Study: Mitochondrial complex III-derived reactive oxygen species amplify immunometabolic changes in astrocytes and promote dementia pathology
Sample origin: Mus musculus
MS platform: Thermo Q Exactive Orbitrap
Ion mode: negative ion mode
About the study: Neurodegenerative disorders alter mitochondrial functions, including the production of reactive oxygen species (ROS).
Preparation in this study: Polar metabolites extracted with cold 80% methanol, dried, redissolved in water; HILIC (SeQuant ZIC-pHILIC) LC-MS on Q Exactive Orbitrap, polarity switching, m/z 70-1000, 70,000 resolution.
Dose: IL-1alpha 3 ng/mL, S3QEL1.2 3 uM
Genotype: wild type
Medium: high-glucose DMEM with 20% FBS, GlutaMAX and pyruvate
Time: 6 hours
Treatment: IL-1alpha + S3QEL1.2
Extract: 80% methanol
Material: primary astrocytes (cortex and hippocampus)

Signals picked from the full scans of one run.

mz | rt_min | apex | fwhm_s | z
162.077 | 10.13 | 6.3e5 | 14 | -
179.056 | 10.15 | 6.6e7 | 38 | 1
113.024 | 10.15 | 1.4e7 | 33 | 1
119.035 | 10.15 | 1.4e7 | 39 | 1
101.024 | 10.15 | 9.1e6 | 38 | 1
268.104 | 10.15 | 5.0e6 | 12 | 1
131.035 | 10.15 | 3.6e6 | 38 | 1
236.065 | 10.15 | 1.3e6 | 14 | 1
125.024 | 10.15 | 1.2e6 | 30 | -
154.056 | 10.15 | 1.0e6 | 14 | -
287.052 | 10.15 | 1.0e6 | 15 | 1
114.028 | 10.15 | 8.8e5 | 29 | 1
137.036 | 10.15 | 4.8e5 | 13 | -
298.096 | 10.15 | 4.6e5 | 16 | -
89.024 | 10.17 | 2.6e7 | 23 | 1
239.077 | 10.17 | 1.0e7 | 38 | -
143.035 | 10.17 | 8.4e6 | 14 | 1
277.033 | 10.17 | 1.6e6 | 18 | 1
460.155 | 10.17 | 6.1e5 | 11 | 1
167.021 | 10.18 | 1.8e7 | 6 | -
245.043 | 10.18 | 9.7e6 | 11 | 1
547.168 | 10.18 | 2.2e6 | 38 | 1
87.009 | 10.18 | 2.1e6 | 34 | -
194.049 | 10.20 | 1.2e6 | 8 | 1
116.929 | 10.20 | 6.3e5 | 18 | -
546.172 | 10.20 | 5.7e5 | 38 | -
178.973 | 10.20 | 4.6e5 | 12 | -
288.076 | 10.22 | 2.2e7 | 7 | 1
88.040 | 10.22 | 1.6e7 | 8 | -
108.012 | 10.22 | 1.4e7 | 7 | 1
71.014 | 10.22 | 4.6e6 | 7 | 1
165.040 | 10.22 | 3.7e6 | 9 | 1
221.066 | 10.22 | 3.5e6 | 33 | 1
128.035 | 10.22 | 2.2e6 | 8 | -
190.015 | 10.24 | 1.2e6 | 6 | -
182.032 | 10.24 | 8.1e5 | 11 | -
285.064 | 10.24 | 6.4e5 | 7 | -
239.014 | 10.24 | 6.3e5 | 5 | -
155.002 | 10.26 | 1.4e6 | 39 | -
124.040 | 10.26 | 9.7e5 | 45 | 1
335.049 | 10.28 | 2.6e6 | 6 | 1
165.971 | 10.28 | 7.9e5 | 5 | -
292.036 | 10.30 | 7.6e5 | 5 | -
215.033 | 10.32 | 4.4e8 | 5 | 1
167.021 | 10.32 | 3.3e7 | 8 | 1
96.970 | 10.32 | 8.6e6 | 6 | -
98.967 | 10.32 | 2.4e6 | 4 | -
347.075 | 10.32 | 9.1e5 | 6 | 1
217.018 | 10.32 | 8.4e5 | 5 | -
217.021 | 10.32 | 7.7e5 | 5 | -
119.054 | 10.32 | 5.6e5 | 5 | -
126.003 | 10.32 | 5.5e5 | 4 | 1
414.128 | 10.32 | 5.3e5 | 5 | -
168.018 | 10.32 | 5.3e5 | 11 | -
319.006 | 10.34 | 2.1e6 | 13 | 1
94.925 | 10.34 | 1.1e6 | 8 | -
127.051 | 10.34 | 9.7e5 | 4 | -
283.030 | 10.34 | 7.8e5 | 11 | -
94.990 | 10.34 | 7.6e5 | 4 | -
318.010 | 10.34 | 4.9e5 | 6 | -
140.976 | 10.36 | 8.8e5 | 4 | -
130.889 | 10.38 | 5.0e6 | 12 | 1
128.892 | 10.38 | 4.5e6 | 8 | 1
72.943 | 10.42 | 1.8e6 | 15 | -
70.946 | 10.42 | 1.4e6 | 21 | -
112.999 | 10.42 | 1.2e6 | 52 | 1
197.022 | 10.42 | 1.2e6 | 20 | 1
140.976 | 10.42 | 1.2e6 | 19 | -
142.973 | 10.42 | 1.1e6 | 22 | -
124.001 | 10.42 | 9.3e5 | 11 | -
195.976 | 10.42 | 8.5e5 | 22 | -
87.973 | 10.42 | 6.7e5 | 22 | -
193.979 | 10.42 | 6.2e5 | 22 | -
89.970 | 10.42 | 4.8e5 | 13 | -
74.940 | 10.44 | 5.4e5 | 18 | -
125.006 | 10.46 | 1.5e6 | 6 | -
79.957 | 10.46 | 1.2e6 | 6 | -
125.004 | 10.46 | 6.8e5 | 12 | -
160.061 | 10.46 | 6.0e5 | 13 | -
250.093 | 10.46 | 5.8e5 | 9 | -
124.007 | 10.48 | 2.1e8 | 11 | 1
154.062 | 10.48 | 5.8e6 | 15 | -
280.103 | 10.48 | 2.7e6 | 13 | 1
249.022 | 10.50 | 5.3e6 | 9 | 1
125.011 | 10.50 | 4.5e6 | 12 | -
326.065 | 10.50 | 5.4e5 | 10 | -
145.062 | 10.52 | 7.2e8 | 10 | 1
127.051 | 10.52 | 2.4e7 | 12 | 1
181.038 | 10.52 | 1.7e7 | 10 | 1
288.120 | 10.52 | 1.2e7 | 10 | 1
176.056 | 10.52 | 8.6e6 | 12 | 1
125.035 | 10.52 | 1.8e6 | 13 | 1
158.046 | 10.52 | 1.2e6 | 13 | 1
94.990 | 10.52 | 1.1e6 | 13 | -
87.009 | 10.52 | 8.6e5 | 11 | -
238.984 | 10.52 | 6.9e5 | 16 | -
240.982 | 10.52 | 5.6e5 | 16 | -
96.987 | 10.52 | 4.6e5 | 34 | -
270.077 | 10.52 | 4.5e5 | 8 | -
146.059 | 10.54 | 5.3e6 | 12 | 1
78.919 | 10.54 | 3.0e6 | 5 | -
271.004 | 10.54 | 2.4e6 | 14 | -
109.041 | 10.54 | 1.3e6 | 10 | 1
124.003 | 10.54 | 8.8e5 | 10 | -
117.019 | 10.54 | 8.4e5 | 97 | -
344.075 | 10.54 | 7.5e5 | 12 | 1
199.001 | 10.54 | 7.0e5 | 13 | -
101.072 | 10.54 | 5.3e5 | 14 | -
290.088 | 10.54 | 4.9e5 | 14 | -
308.098 | 10.56 | 2.1e7 | 12 | 1
128.035 | 10.56 | 1.6e7 | 26 | 1
92.928 | 10.56 | 1.5e6 | 10 | -
224.988 | 10.56 | 1.4e6 | 9 | 1
181.966 | 10.56 | 1.3e6 | 26 | -
275.054 | 10.56 | 1.0e6 | 13 | 1
80.917 | 10.58 | 3.3e6 | 9 | -
260.980 | 10.58 | 4.7e5 | 8 | -
78.919 | 10.60 | 3.0e6 | 5 | -
168.043 | 10.60 | 5.1e5 | 13 | -
94.990 | 10.61 | 9.0e5 | 6 | -
258.921 | 10.61 | 6.7e5 | 21 | -
129.893 | 10.61 | 4.9e5 | 16 | -
276.931 | 10.61 | 4.6e5 | 26 | -
78.919 | 10.63 | 2.1e6 | 4 | -
198.954 | 10.63 | 1.5e6 | 28 | -
134.943 | 10.63 | 5.1e5 | 18 | -
126.003 | 10.65 | 2.1e6 | 8 | -
130.889 | 10.67 | 3.8e6 | 19 | -
128.892 | 10.67 | 3.5e6 | 15 | -
154.062 | 10.75 | 6.4e6 | 6 | -
131.046 | 10.77 | 5.5e6 | 12 | 1
698.078 | 10.77 | 1.2e6 | 12 | 1
312.908 | 10.77 | 1.1e6 | 28 | -
94.990 | 10.77 | 7.7e5 | 17 | -
576.030 | 10.77 | 6.2e5 | 12 | 1
329.922 | 10.77 | 5.4e5 | 24 | -
172.958 | 10.77 | 5.0e5 | 35 | -
104.035 | 10.79 | 1.4e7 | 4 | -
330.919 | 10.79 | 1.8e6 | 24 | 1
252.941 | 10.79 | 1.4e6 | 26 | -
540.053 | 10.79 | 8.4e5 | 12 | 1
254.938 | 10.79 | 5.4e5 | 26 | -
234.931 | 10.79 | 5.0e5 | 28 | -
113.036 | 10.79 | 4.6e5 | 14 | -
314.905 | 10.79 | 4.5e5 | 28 | -
225.099 | 10.81 | 5.6e6 | 12 | 1
92.928 | 10.81 | 3.1e6 | 18 | -
161.057 | 10.81 | 2.2e6 | 12 | 1
94.925 | 10.81 | 2.2e6 | 21 | -
195.051 | 10.83 | 1.9e7 | 12 | 1
174.947 | 10.83 | 2.9e6 | 13 | -
132.946 | 10.83 | 2.9e6 | 15 | -
299.024 | 10.83 | 6.3e5 | 11 | -
116.046 | 10.83 | 5.3e5 | 9 | -
104.031 | 10.83 | 4.8e5 | 12 | -
134.895 | 10.85 | 2.0e6 | 28 | -
134.943 | 10.85 | 1.1e6 | 14 | 1
98.949 | 10.85 | 7.2e5 | 24 | -
136.892 | 10.85 | 6.0e5 | 28 | -
214.048 | 10.87 | 2.9e7 | 12 | 1
165.040 | 10.87 | 5.5e6 | 12 | 1
343.091 | 10.87 | 1.3e6 | 11 | 1
318.076 | 10.87 | 5.7e5 | 11 | 1
186.052 | 10.87 | 5.7e5 | 11 | -
148.061 | 10.87 | 5.4e5 | 12 | -
96.970 | 10.89 | 1.4e7 | 12 | 1
307.114 | 10.89 | 1.3e7 | 11 | 1
154.062 | 10.89 | 9.4e6 | 18 | -
282.065 | 10.89 | 4.6e6 | 14 | 1
82.954 | 10.89 | 4.2e6 | 20 | -
318.042 | 10.89 | 3.1e6 | 13 | 1
72.009 | 10.89 | 2.0e6 | 11 | -
84.951 | 10.89 | 1.5e6 | 18 | -
209.934 | 10.89 | 1.2e6 | 13 | 1
187.072 | 10.89 | 1.1e6 | 11 | -
131.082 | 10.89 | 1.0e6 | 5 | -
429.104 | 10.89 | 6.8e5 | 8 | -
416.178 | 10.89 | 4.6e5 | 9 | 1
104.035 | 10.91 | 1.5e8 | 11 | 1
208.934 | 10.91 | 1.3e7 | 12 | -
210.931 | 10.91 | 5.3e6 | 12 | -
105.038 | 10.91 | 5.2e6 | 11 | -
74.025 | 10.91 | 4.2e6 | 12 | 1
140.012 | 10.91 | 2.7e6 | 7 | -
272.007 | 10.91 | 2.0e6 | 11 | 1
142.009 | 10.91 | 9.3e5 | 9 | -
305.045 | 10.91 | 6.8e5 | 19 | -
286.912 | 10.91 | 6.1e5 | 14 | -
451.086 | 10.91 | 5.8e5 | 8 | -
160.061 | 10.93 | 2.7e6 | 12 | 1
377.085 | 10.95 | 2.6e6 | 15 | -
104.032 | 10.95 | 9.0e5 | 5 | -
379.082 | 10.95 | 8.5e5 | 15 | 1
161.994 | 10.95 | 7.1e5 | 9 | -
96.970 | 10.97 | 1.3e7 | 10 | 1
270.065 | 10.97 | 8.8e5 | 11 | 1
89.024 | 10.99 | 3.2e6 | 33 | -
217.063 | 10.99 | 2.9e6 | 9 | 1
236.077 | 10.99 | 1.3e6 | 10 | 1
216.067 | 10.99 | 7.3e5 | 9 | 1
